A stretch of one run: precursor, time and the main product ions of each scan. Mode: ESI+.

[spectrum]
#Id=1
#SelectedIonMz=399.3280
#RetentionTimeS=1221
MZ | norm. int.
135.0622 | 157
146.9958 | 189
158.0233 | 140
177.1436 | 144
194.0792 | 153
194.1059 | 164
208.1470 | 138
211.1660 | 153
234.1162 | 287
235.1396 | 144
236.1346 | 225
256.1414 | 219
261.1466 | 140
265.1064 | 138
277.1712 | 183
287.1531 | 166
291.1675 | 552
292.1715 | 170
317.1104 | 138
325.1967 | 155
336.2293 | 999
337.2307 | 261

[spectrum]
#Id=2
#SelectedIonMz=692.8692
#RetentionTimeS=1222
MZ | norm. int.
158.9638 | 216
215.0442 | 61
216.9231 | 586
226.9519 | 999
227.9521 | 69
230.9867 | 64
232.9630 | 66
259.2543 | 71
270.9643 | 65
294.9359 | 138
352.8936 | 131
354.8914 | 67
362.9332 | 187
371.1659 | 63
376.2150 | 67
420.8850 | 100
426.9147 | 74
437.1656 | 92
549.4806 | 64
623.0294 | 69
644.0418 | 65
690.2405 | 63

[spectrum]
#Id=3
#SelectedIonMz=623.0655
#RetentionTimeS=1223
MZ | norm. int.
158.9621 | 120
216.9205 | 84
226.9502 | 142
245.9369 | 84
309.9482 | 86
329.9628 | 66
331.9529 | 102
351.9540 | 72
352.9352 | 77
393.9704 | 239
413.9771 | 188
415.9792 | 84
416.9567 | 61
455.9833 | 208
457.9815 | 74
475.9955 | 188
477.0068 | 60
477.9890 | 392
478.9865 | 68
540.0030 | 999
541.0105 | 108
558.0114 | 327

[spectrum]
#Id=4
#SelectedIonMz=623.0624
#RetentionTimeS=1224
MZ | norm. int.
125.9906 | 59
226.9524 | 82
245.9364 | 68
269.9360 | 73
289.9391 | 65
292.9164 | 77
331.9571 | 179
351.9571 | 76
353.9586 | 95
373.9608 | 65
393.9715 | 268
413.9721 | 168
415.9730 | 129
455.9866 | 271
457.9827 | 104
475.9963 | 265
477.9874 | 388
478.9927 | 91
540.0042 | 999
541.0057 | 115
558.0151 | 379
559.0177 | 64

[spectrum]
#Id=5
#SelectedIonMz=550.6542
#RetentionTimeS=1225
MZ | norm. int.
115.0538 | 415
120.9108 | 531
140.0663 | 782
164.0368 | 643
223.0273 | 411
233.0524 | 554
245.1092 | 456
279.9409 | 692
281.9442 | 778
282.2804 | 505
282.9506 | 423
283.9443 | 759
297.9443 | 999
299.9429 | 539
301.9636 | 438
321.9196 | 520
324.9404 | 516
345.2241 | 595
392.0421 | 434
458.3642 | 419
508.2005 | 775
548.1874 | 625

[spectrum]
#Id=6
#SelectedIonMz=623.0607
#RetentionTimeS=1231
MZ | norm. int.
269.9356 | 53
289.9422 | 78
311.9494 | 51
331.9549 | 107
333.9473 | 44
349.9639 | 48
351.9581 | 107
353.9545 | 65
373.9628 | 58
393.9721 | 268
395.9663 | 67
413.9727 | 148
414.9745 | 49
415.9721 | 110
455.9868 | 198
457.9774 | 89
475.9917 | 216
477.9908 | 362
540.0063 | 999
541.0062 | 140
558.0180 | 344
559.0228 | 46

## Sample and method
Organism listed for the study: Colostethus panamansis
Instrument: maXis
Setting: ventral skin
Medium: R2A broth
Extract: ethyl acetate
Project: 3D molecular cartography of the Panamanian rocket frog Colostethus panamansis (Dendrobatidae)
